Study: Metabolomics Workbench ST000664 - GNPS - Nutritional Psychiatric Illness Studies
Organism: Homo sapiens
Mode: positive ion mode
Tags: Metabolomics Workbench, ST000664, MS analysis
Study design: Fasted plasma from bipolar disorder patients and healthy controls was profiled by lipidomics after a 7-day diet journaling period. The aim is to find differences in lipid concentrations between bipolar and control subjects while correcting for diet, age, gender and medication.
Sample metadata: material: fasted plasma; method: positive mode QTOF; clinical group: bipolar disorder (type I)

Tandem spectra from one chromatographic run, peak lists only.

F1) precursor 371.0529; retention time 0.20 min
   peak_mz norm. int.
=====================
   195.023      1.000
    59.059      0.763
   116.961      0.405
   310.976      0.373
   232.968      0.286
   292.991      0.167
   310.870      0.129
   353.026      0.122
   328.986      0.118
   268.246      0.107
   292.973      0.084
   148.882      0.079
   129.049      0.055
   266.974      0.053
   292.861      0.028
   111.037      0.017

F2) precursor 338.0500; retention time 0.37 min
   peak_mz norm. int.
=====================
   177.043      1.000
   179.041      0.938
   232.043      0.277
    88.064      0.171
    71.037      0.164
   285.045      0.158
   299.128      0.081
   279.067      0.078
    90.060      0.078
   141.066      0.069
   338.053      0.064
   176.057      0.062
   288.022      0.059
    73.037      0.055
   144.101      0.028
   280.104      0.020
   230.044      0.018

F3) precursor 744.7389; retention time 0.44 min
   peak_mz norm. int.
=====================
   744.741      1.000
   564.764      0.589
   466.782      0.449
   292.870      0.444
   294.875      0.434
   646.770      0.405
   586.773      0.223
   482.912      0.221
   548.776      0.209
   136.941      0.205
   316.923      0.205
   234.918      0.204
   414.901      0.188
   570.821      0.180
   332.891      0.178
   318.921      0.165
   302.947      0.161
   588.808      0.160

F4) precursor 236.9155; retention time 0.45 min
   peak_mz norm. int.
=====================
   138.939      1.000
   136.942      0.474
   195.038      0.026
   116.968      0.026
    98.977      0.017
   176.876      0.014

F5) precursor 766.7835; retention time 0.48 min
   peak_mz norm. int.
=====================
   766.793      1.000
   570.822      0.821
   292.872      0.789
   488.827      0.553
   316.917      0.342
   332.892      0.295
   414.887      0.247
   390.841      0.240
   472.852      0.236
   706.750      0.215
   218.934      0.209
   504.797      0.204
   586.800      0.196
   308.836      0.195
   136.941      0.189
   426.148      0.188
   307.002      0.159
   668.794      0.157

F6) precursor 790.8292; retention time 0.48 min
   peak_mz norm. int.
=====================
   594.870      1.000
   790.839      0.884
   316.917      0.784
   332.891      0.630
   512.872      0.562
   234.917      0.519
   496.893      0.341
   610.861      0.334
   414.895      0.306
   692.848      0.248
   692.878      0.248
   387.172      0.208
   610.840      0.174
   760.726      0.146
   730.871      0.127
   136.938      0.122
   626.839      0.118
   398.916      0.116

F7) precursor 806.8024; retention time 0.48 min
   peak_mz norm. int.
=====================
   806.808      1.000
   332.895      0.848
   234.913      0.556
   610.853      0.551
   708.834      0.476
   414.897      0.447
   528.842      0.411
   746.750      0.400
   316.925      0.395
   708.891      0.346
   512.862      0.329
   136.940      0.257
   176.878      0.195
   528.861      0.187
   708.736      0.173
   664.675      0.168
   430.871      0.135
   512.790      0.111

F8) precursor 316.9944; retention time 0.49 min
   peak_mz norm. int.
=====================
   136.940      1.000
   218.944      0.413
   234.916      0.181
   219.020      0.169
   316.999      0.047
   235.000      0.023
   196.950      0.023
   259.012      0.014
   256.977      0.011

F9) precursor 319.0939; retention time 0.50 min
   peak_mz norm. int.
=====================
   221.034      1.000
   136.940      0.655
   138.938      0.276
   319.094      0.239
   220.943      0.118
   236.916      0.078
   274.907      0.071
   218.943      0.055
    94.931      0.052
   219.016      0.043
   234.917      0.036
   122.925      0.023
   160.906      0.018
   220.904      0.018
    85.041      0.014

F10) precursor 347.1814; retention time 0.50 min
   peak_mz norm. int.
=====================
   347.185      1.000
   303.032      0.204
   136.977      0.109
   285.028      0.089
   215.055      0.074
   259.031      0.069
   166.950      0.068
   180.965      0.068
   136.943      0.053
   116.128      0.043
   128.999      0.040
   284.019      0.034
   203.044      0.029
   157.011      0.028
   285.015      0.025
   154.026      0.025
    94.933      0.024
   114.894      0.024

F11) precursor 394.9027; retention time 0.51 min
   peak_mz norm. int.
=====================
   394.904      1.000
   335.032      0.864
   138.938      0.789
   114.891      0.422
   296.925      0.305
   296.941      0.271
   290.800      0.269
   254.965      0.251
   214.951      0.231
   350.923      0.221
   294.927      0.203
   176.877      0.157
   296.965      0.136
   112.901      0.125
   252.905      0.125
   136.940      0.092
   212.867      0.057
   211.035      0.057

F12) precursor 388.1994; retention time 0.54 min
   peak_mz norm. int.
=====================
   105.070      1.000
   106.074      0.582
   121.065      0.091
   122.067      0.055
    79.057      0.042
   222.034      0.038
   129.056      0.035
   119.048      0.030
   221.040      0.026
    69.034      0.023
   282.110      0.023
   148.070      0.023
   266.106      0.022
    77.040      0.020
   104.060      0.019
    93.070      0.019
   281.101      0.019
   103.053      0.019

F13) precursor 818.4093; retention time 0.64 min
   peak_mz norm. int.
=====================
   415.213      1.000
   432.239      0.473
   387.181      0.274
   818.408      0.205
   404.206      0.157
   119.087      0.110
   281.139      0.057
   135.082      0.031
   267.124      0.023
   105.071      0.015
   295.118      0.014
   397.202      0.014

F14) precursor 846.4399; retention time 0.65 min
   peak_mz norm. int.
=====================
   415.212      1.000
   432.238      0.451
   846.439      0.180
   119.087      0.106
   281.139      0.063
   135.081      0.029
   397.202      0.015
   295.118      0.015

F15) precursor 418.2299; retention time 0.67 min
   peak_mz norm. int.
=====================
   119.087      1.000
   120.090      0.860
   401.194      0.384
   121.091      0.175
    92.059      0.068
   122.095      0.067
   121.065      0.067
   105.073      0.062
   119.052      0.061
   383.157      0.059
    91.058      0.053
   107.092      0.052
   118.075      0.049
   117.070      0.042
   401.216      0.040
   136.087      0.035
   135.081      0.035
   129.060      0.034

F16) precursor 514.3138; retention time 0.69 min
   peak_mz norm. int.
=====================
   514.316      1.000
   100.114      0.160
   415.212      0.126
   119.086      0.080
    83.087      0.022
   281.138      0.018
   135.080      0.014
   454.164      0.007
    55.059      0.007
   512.690      0.007
   472.164      0.006

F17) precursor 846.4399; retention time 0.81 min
   peak_mz norm. int.
=====================
   415.212      1.000
   432.238      0.289
   846.440      0.110
   119.086      0.094
   281.139      0.049
   135.081      0.024
   397.201      0.013
   295.119      0.011

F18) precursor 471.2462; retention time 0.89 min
   peak_mz norm. int.
=====================
   195.035      1.000
   471.253      0.297
   116.968      0.142
   454.347      0.142
    59.062      0.117
   430.071      0.088
   119.085      0.053
   429.054      0.024
   413.180      0.024
   127.113      0.022
   177.109      0.021
   453.140      0.021
   133.083      0.018
    89.062      0.017
   216.208      0.017
   454.270      0.016
   453.181      0.016
   233.046      0.015

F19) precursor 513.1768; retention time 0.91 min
   peak_mz norm. int.
=====================
   513.179      1.000
   453.157      0.389
   379.101      0.106
   319.089      0.076
   337.101      0.035
   233.050      0.034
   390.967      0.030
   247.062      0.028
   275.059      0.025
   259.067      0.024
   229.056      0.023
   471.164      0.022
    98.977      0.022
   217.056      0.020
   215.036      0.020
   454.176      0.018
   289.072      0.018
   124.990      0.017

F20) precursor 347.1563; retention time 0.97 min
   peak_mz norm. int.
=====================
   347.158      1.000
   198.126      0.256
    91.054      0.236
   240.080      0.049
   106.068      0.044
   181.098      0.028
   303.035      0.018
   165.072      0.014
    65.042      0.009

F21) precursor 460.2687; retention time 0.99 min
   peak_mz norm. int.
=====================
   460.268      1.000
   415.209      0.784
   119.085      0.558
   135.079      0.201
   281.138      0.106
   309.173      0.065
   443.231      0.064
   425.231      0.054
   425.253      0.054
   443.246      0.054
   107.084      0.046
   295.117      0.036
   147.116      0.034
   397.195      0.032
   249.110      0.031
   363.303      0.026
   389.348      0.018
   309.250      0.017

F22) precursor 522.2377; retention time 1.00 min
   peak_mz norm. int.
=====================
   449.146      1.000
   393.084      0.409
   505.218      0.265
   522.240      0.224
   337.020      0.106
   105.070      0.056
   260.993      0.046
   265.107      0.041
   385.159      0.035
   119.050      0.026
   385.176      0.023
   466.173      0.023

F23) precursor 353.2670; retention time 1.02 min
   peak_mz norm. int.
=====================
   161.093      1.000
   203.110      0.880
   148.889      0.808
   232.981      0.738
   221.120      0.466
   261.221      0.423
   277.184      0.415
   292.999      0.372
   250.993      0.354
   353.265      0.280
   336.298      0.219
   294.198      0.205
   279.228      0.199
   293.015      0.153
   235.174      0.137
   190.907      0.124
   311.019      0.105
   131.086      0.102

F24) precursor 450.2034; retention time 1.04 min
   peak_mz norm. int.
=====================
   287.087      1.000
   433.175      0.608
   119.085      0.433
   176.072      0.217
   433.201      0.110
   135.083      0.102
   148.083      0.082
   218.123      0.072
   394.096      0.060
   116.963      0.049
   245.035      0.047
   289.074      0.038
   286.086      0.038
    59.061      0.038
   129.005      0.034
    98.098      0.030
   389.995      0.030

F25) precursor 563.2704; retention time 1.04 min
   peak_mz norm. int.
=====================
   563.264      1.000
    59.062      0.218
   503.293      0.068
   459.197      0.049
   195.038      0.032

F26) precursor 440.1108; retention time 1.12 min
   peak_mz norm. int.
=====================
   440.112      1.000
   174.057      0.370
   200.072      0.188
   307.079      0.120
   283.174      0.074
   178.033      0.054
   190.031      0.052
   423.335      0.044
   146.059      0.031
   409.067      0.028
   207.062      0.027
   423.310      0.025
   129.046      0.023
   133.083      0.021
   179.040      0.019
   277.039      0.018
   221.077      0.016
   207.051      0.016

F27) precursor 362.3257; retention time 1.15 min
   peak_mz norm. int.
=====================
   327.252      1.000
   362.324      0.961
   300.288      0.191
   217.193      0.119
   345.252      0.103
   235.207      0.073
   207.207      0.065
   241.989      0.046
    95.088      0.042
    69.071      0.042
   253.215      0.041
   123.116      0.035
   151.117      0.034
    81.072      0.032
   300.317      0.027
   132.099      0.027
   109.104      0.025
   229.190      0.024

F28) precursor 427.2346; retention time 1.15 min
   peak_mz norm. int.
=====================
   427.231      1.000
    59.062      0.498
   232.983      0.126
   390.975      0.020
   355.868      0.020

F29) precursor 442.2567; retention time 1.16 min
   peak_mz norm. int.
=====================
   263.126      1.000
   397.199      0.785
   442.255      0.343
   119.085      0.121
   135.081      0.039
   129.053      0.033
   107.091      0.029
   111.047      0.027
   425.323      0.023
   133.063      0.022
   207.096      0.011
   115.053      0.011

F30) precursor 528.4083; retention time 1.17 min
   peak_mz norm. int.
=====================
   528.406      1.000
   511.388      0.410
   133.088      0.111
   371.221      0.111
   493.390      0.105
    89.059      0.073
   511.413      0.056
   273.243      0.039
   469.241      0.036
   185.186      0.034
   177.117      0.029
   475.396      0.027
   229.213      0.025
   439.365      0.017
   387.240      0.016
    85.102      0.015
   475.374      0.015
    71.089      0.014
